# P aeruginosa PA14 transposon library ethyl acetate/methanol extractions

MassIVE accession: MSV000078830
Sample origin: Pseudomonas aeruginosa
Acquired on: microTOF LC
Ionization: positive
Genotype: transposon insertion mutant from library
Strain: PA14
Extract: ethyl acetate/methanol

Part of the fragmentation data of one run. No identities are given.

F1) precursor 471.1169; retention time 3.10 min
101.025	63
181.106	61
192.058	75
207.047	73
213.089	70
246.058	458
247.049	1000
248.041	143
254.122	66
263.132	68
316.143	79
405.174	63
451.189	73
451.893	75

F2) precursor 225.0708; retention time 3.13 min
152.050	82
170.058	58
171.056	45
179.060	1000
180.061	250
197.072	71
207.055	354
208.058	82

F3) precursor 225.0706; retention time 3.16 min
152.050	133
153.047	71
171.054	54
179.060	1000
180.064	172
197.069	99
207.056	333
208.057	70

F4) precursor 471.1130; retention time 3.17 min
151.112	76
166.086	88
169.106	76
212.085	76
217.118	76
230.127	90
243.127	66
244.169	64
247.049	1000
248.042	68
265.058	139
293.130	78
382.708	76
407.989	81

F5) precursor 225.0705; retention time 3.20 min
152.052	80
153.045	48
170.061	38
171.051	35
179.061	1000
180.063	127
197.069	59
207.054	243
208.058	54

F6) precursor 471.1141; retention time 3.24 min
149.058	86
183.145	86
215.113	81
224.028	83
244.167	132
245.170	167
247.047	1000
248.051	352
265.059	91
321.253	97
385.131	81
418.798	94
422.406	91
460.306	78

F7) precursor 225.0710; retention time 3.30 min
152.049	59
153.046	41
170.062	47
171.053	47
179.061	1000
180.063	138
197.069	74
207.056	306
208.057	65
225.068	99

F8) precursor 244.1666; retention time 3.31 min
146.064	285
158.057	98
159.068	380
160.071	111
161.065	95
162.061	108
172.074	197
173.080	125
184.078	292
186.084	226
199.055	111
222.267	102
242.162	174
244.169	1000

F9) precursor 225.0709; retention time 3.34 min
152.050	64
153.043	40
170.061	43
171.057	40
179.062	1000
180.062	165
197.071	51
207.056	284
208.060	36

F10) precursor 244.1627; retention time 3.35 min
72.084	203
121.088	184
159.067	1000
160.068	241
162.052	190
166.078	241
167.074	272
168.072	247
172.083	348
175.064	405
183.077	184
184.076	652
228.102	196
242.145	329

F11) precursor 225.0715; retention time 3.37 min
152.051	54
153.047	31
171.057	33
179.062	1000
180.063	144
197.069	53
207.056	318
208.059	58

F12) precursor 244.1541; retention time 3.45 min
144.039	115
158.060	166
159.067	1000
160.071	136
162.051	192
170.061	154
172.074	355
175.062	133
176.073	284
184.075	160
185.088	136
196.081	169
198.093	166
212.108	172

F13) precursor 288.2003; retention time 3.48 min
129.070	109
144.035	99
155.062	105
158.060	105
159.072	237
173.084	335
175.059	188
178.133	109
184.072	145
188.077	122
227.120	92
268.168	138
270.187	1000
286.177	257

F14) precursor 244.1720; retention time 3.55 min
116.056	52
156.080	69
159.069	410
168.080	57
172.080	311
173.081	165
175.059	141
184.076	129
185.079	232
198.085	51
199.096	78
202.079	52
242.150	149
244.170	1000

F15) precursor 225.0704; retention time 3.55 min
125.035	48
145.047	67
152.053	35
153.051	44
172.070	76
179.062	1000
180.060	163
181.072	32
184.078	40
195.055	65
197.071	175
207.056	413
208.057	211
211.102	46

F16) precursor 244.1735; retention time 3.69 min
145.054	47
146.061	71
147.065	79
159.067	1000
160.076	127
172.076	282
173.078	85
175.061	78
184.072	165
185.082	179
186.087	80
198.089	43
228.130	77
242.152	250

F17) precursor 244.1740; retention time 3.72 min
158.062	23
159.068	438
160.074	70
172.076	120
173.080	70
174.082	33
175.064	24
184.073	97
185.077	22
186.091	29
213.108	20
225.175	17
242.152	58
244.170	1000

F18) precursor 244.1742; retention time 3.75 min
130.066	38
146.060	25
159.069	711
160.077	95
168.079	33
172.077	259
173.081	58
175.061	43
184.077	187
185.079	59
186.085	81
187.059	30
242.155	60
244.171	1000

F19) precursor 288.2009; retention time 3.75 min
156.081	114
158.059	167
159.068	585
160.078	283
172.079	489
174.051	123
175.059	183
176.068	103
184.073	353
186.092	103
198.089	362
212.106	181
270.186	1000
286.180	607

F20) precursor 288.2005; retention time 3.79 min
159.068	600
160.075	181
172.075	190
175.065	157
184.077	371
185.083	172
186.060	75
198.093	162
199.096	122
214.123	145
268.170	78
270.185	1000
271.192	364
286.183	444

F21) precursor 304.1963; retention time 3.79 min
146.062	68
156.072	70
158.058	82
159.064	287
172.069	74
173.066	78
175.062	116
176.070	98
188.069	108
198.085	162
282.083	70
284.168	138
286.180	1000
287.176	76

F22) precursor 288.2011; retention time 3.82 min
159.068	1000
160.075	81
172.074	126
173.082	52
184.076	204
198.088	66
199.094	71
200.105	65
212.102	81
226.124	80
240.137	56
270.184	831
271.187	251
286.185	160

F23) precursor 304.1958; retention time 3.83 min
158.061	190
159.068	209
160.071	112
162.056	138
175.059	129
176.069	190
184.075	124
186.055	136
197.081	105
240.135	143
284.165	117
286.182	1000
287.188	190
302.173	114

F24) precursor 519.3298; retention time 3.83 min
159.071	125
160.073	149
163.053	83
186.055	60
187.091	64
192.032	64
245.179	57
258.147	215
259.143	83
260.167	1000
261.167	193
323.806	81
346.060	59
462.689	66

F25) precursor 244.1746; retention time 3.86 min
120.045	39
158.059	34
159.068	1000
160.076	75
162.054	33
168.083	51
172.077	222
173.076	108
175.064	37
184.075	169
185.081	138
186.088	48
198.096	44
242.156	251

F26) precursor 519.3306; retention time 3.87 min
162.051	41
172.087	34
258.146	147
259.151	53
260.165	1000
261.167	128
262.172	92
275.168	30
377.836	38

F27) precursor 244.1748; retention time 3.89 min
130.063	41
158.057	32
159.067	1000
160.072	160
168.078	41
172.075	331
173.082	90
175.062	51
184.077	435
185.085	188
186.086	49
198.096	33
242.154	253

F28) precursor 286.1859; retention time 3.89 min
158.061	344
159.066	922
160.074	372
162.053	316
172.075	293
175.059	422
183.075	362
184.074	500
186.088	321
198.093	835
200.072	321
270.188	234
284.197	225
286.182	1000

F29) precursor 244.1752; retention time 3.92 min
130.069	43
158.061	37
159.069	1000
160.072	173
172.077	413
173.082	106
184.076	312
185.081	171
186.081	43
242.153	172

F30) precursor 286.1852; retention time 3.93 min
158.061	500
159.067	1000
162.053	293
172.074	491
173.086	170
175.062	281
183.063	170
184.073	500
188.067	392
198.088	457
199.096	293
216.105	176
226.122	167
270.174	191

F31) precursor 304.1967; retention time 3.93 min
159.069	135
160.074	74
162.053	104
172.078	87
174.059	82
175.063	178
176.071	168
183.067	97
184.078	84
185.082	73
198.089	97
286.180	1000
287.177	257
302.174	89

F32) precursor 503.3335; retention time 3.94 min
153.124	39
173.074	53
185.013	47
242.152	171
244.169	1000
245.176	142
246.138	55
260.164	558
261.163	63
272.888	36
293.086	43
297.115	38
409.155	83
500.148	43

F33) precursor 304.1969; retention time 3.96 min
130.069	70
158.061	95
159.066	274
175.060	78
176.067	139
183.067	52
184.077	149
187.058	52
198.091	75
199.093	55
200.096	48
286.177	1000
287.185	197
304.195	152

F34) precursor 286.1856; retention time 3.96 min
147.075	144
158.062	324
159.068	1000
160.072	194
162.055	255
172.075	468
174.051	141
175.068	194
183.067	180
184.074	230
185.082	191
186.089	249
198.096	510
270.184	238

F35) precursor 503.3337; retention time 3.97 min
135.128	54
154.127	54
242.150	87
243.167	36
244.169	1000
245.172	224
258.141	54
260.163	811
261.170	120
282.147	35
287.688	64
407.448	52
409.161	78
483.146	42

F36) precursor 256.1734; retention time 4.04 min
146.058	269
147.064	247
159.071	1000
162.054	488
172.075	413
174.049	131
175.064	646
176.070	184
184.079	438
185.077	201
186.057	823
188.078	219
189.084	212
256.176	212

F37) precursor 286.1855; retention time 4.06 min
158.060	269
159.068	846
162.055	266
172.075	337
174.057	431
175.062	721
176.069	300
183.067	381
184.076	616
185.082	465
186.063	277
188.072	222
198.090	1000
284.200	334

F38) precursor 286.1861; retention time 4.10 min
146.057	158
156.082	152
158.061	494
159.069	1000
162.058	378
172.076	448
175.062	229
183.071	278
184.075	788
185.081	221
186.081	398
198.089	712
199.095	199
212.100	186

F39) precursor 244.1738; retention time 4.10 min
116.049	68
128.058	63
146.054	51
154.072	56
159.066	297
160.074	84
172.079	188
173.074	79
175.055	56
185.091	45
198.093	70
209.088	45
242.164	58
244.171	1000

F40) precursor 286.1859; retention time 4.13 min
158.060	399
159.068	1000
160.072	348
162.054	529
172.078	623
175.066	623
183.071	278
184.077	971
185.081	307
186.084	432
198.093	927
202.086	341
240.138	258
270.190	259

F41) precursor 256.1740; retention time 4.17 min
146.062	220
147.069	230
159.069	520
172.075	345
175.064	897
183.071	177
184.074	435
185.085	177
186.056	1000
188.075	233
198.091	270
200.068	165
202.090	167
256.172	502

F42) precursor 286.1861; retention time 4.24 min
158.059	347
159.068	1000
160.075	269
162.056	357
172.074	366
175.063	327
183.068	241
184.075	644
185.082	264
186.087	483
198.092	883
199.097	217
240.140	164
284.198	161

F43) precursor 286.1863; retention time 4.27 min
158.061	269
159.069	972
160.074	171
162.055	384
172.076	333
175.062	430
176.070	164
183.072	190
184.076	972
185.085	217
188.072	209
198.091	1000
199.094	176
284.200	198

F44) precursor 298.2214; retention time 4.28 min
95.068	117
145.055	219
147.065	105
159.070	803
160.071	267
162.053	121
172.075	1000
173.084	225
174.060	149
176.081	111
183.071	219
185.083	206
197.082	121
296.202	333

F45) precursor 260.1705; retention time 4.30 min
130.065	52
146.061	223
147.069	229
159.067	178
172.077	87
175.064	1000
176.066	147
177.070	38
186.056	643
187.057	55
188.072	343
189.076	47
200.074	44
258.153	279

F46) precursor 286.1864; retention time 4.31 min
158.060	196
159.068	1000
160.074	202
162.055	351
172.076	424
175.065	250
183.067	274
184.076	718
185.080	181
186.086	270
188.070	181
198.092	756
212.109	154
284.200	168

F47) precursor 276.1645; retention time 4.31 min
147.066	201
159.069	354
160.070	164
162.055	132
172.076	90
175.064	811
176.065	173
186.093	242
188.072	120
202.084	105
203.084	68
273.212	130
274.182	1000
276.163	114

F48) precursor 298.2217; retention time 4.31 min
159.072	335
160.078	65
162.053	65
172.076	336
173.086	84
183.067	63
184.079	56
186.095	58
198.091	48
200.109	43
210.088	85
212.104	47
296.199	85
298.218	1000

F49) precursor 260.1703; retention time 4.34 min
146.061	170
147.068	228
148.074	40
159.070	83
162.059	57
172.075	41
174.055	50
175.065	1000
176.068	91
186.057	517
187.062	77
188.072	277
189.078	87
258.150	341

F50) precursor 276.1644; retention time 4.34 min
144.043	48
158.062	49
159.068	266
160.073	90
162.054	135
172.076	103
175.063	478
176.066	64
186.094	115
188.073	218
189.074	79
202.091	110
273.205	166
274.182	1000

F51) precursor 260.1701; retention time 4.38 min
130.068	17
146.063	77
147.068	80
158.062	20
159.071	28
174.058	20
175.064	421
176.070	60
186.059	110
187.057	18
188.070	121
189.074	24
258.156	141
260.167	1000

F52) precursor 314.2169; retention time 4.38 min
159.068	498
160.071	227
162.059	171
172.075	354
173.082	164
183.074	167
184.078	458
185.077	197
196.075	207
202.089	204
224.106	157
296.201	184
298.215	706
314.213	1000

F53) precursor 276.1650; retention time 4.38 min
146.060	67
147.067	84
159.069	189
160.074	70
173.082	81
175.063	435
176.068	84
186.094	83
188.073	114
189.080	80
202.085	71
273.208	219
274.183	1000
276.162	115

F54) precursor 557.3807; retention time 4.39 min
140.070	61
176.065	37
184.070	39
270.184	1000
271.192	152
272.205	319
273.202	107
274.207	40
284.203	91
286.181	695
287.182	357
288.193	329
300.190	41
339.018	43

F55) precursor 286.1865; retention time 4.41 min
158.062	317
159.069	1000
162.056	408
172.077	250
175.063	352
183.070	251
184.076	771
185.082	226
186.082	267
188.070	191
198.092	763
212.107	158
226.124	156
284.203	150

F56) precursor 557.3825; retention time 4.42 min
172.076	43
226.125	32
270.186	608
271.190	264
272.203	451
273.212	53
284.201	51
286.179	1000
287.185	102
288.195	275
289.200	77
357.176	31

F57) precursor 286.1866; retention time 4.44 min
158.061	302
159.069	1000
160.074	178
162.055	381
172.076	381
175.065	268
183.068	454
184.076	967
185.082	269
198.091	844
199.098	290
212.107	187
226.123	168
284.200	222

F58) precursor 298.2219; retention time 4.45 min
158.064	33
159.070	222
160.071	47
162.052	46
172.077	361
173.080	76
175.060	58
184.075	65
186.090	54
198.088	37
200.106	32
212.102	40
296.201	139
298.219	1000

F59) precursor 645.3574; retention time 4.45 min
85.038	108
163.085	108
171.068	138
297.820	135
313.271	239
315.108	1000
329.160	323
333.120	182
353.231	896
354.230	381
475.214	202
499.278	391
503.239	175
504.249	202

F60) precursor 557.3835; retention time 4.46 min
162.053	48
185.085	66
188.069	31
200.091	34
270.186	1000
271.188	311
272.201	678
273.208	95
284.200	72
286.181	864
287.180	170
288.192	256
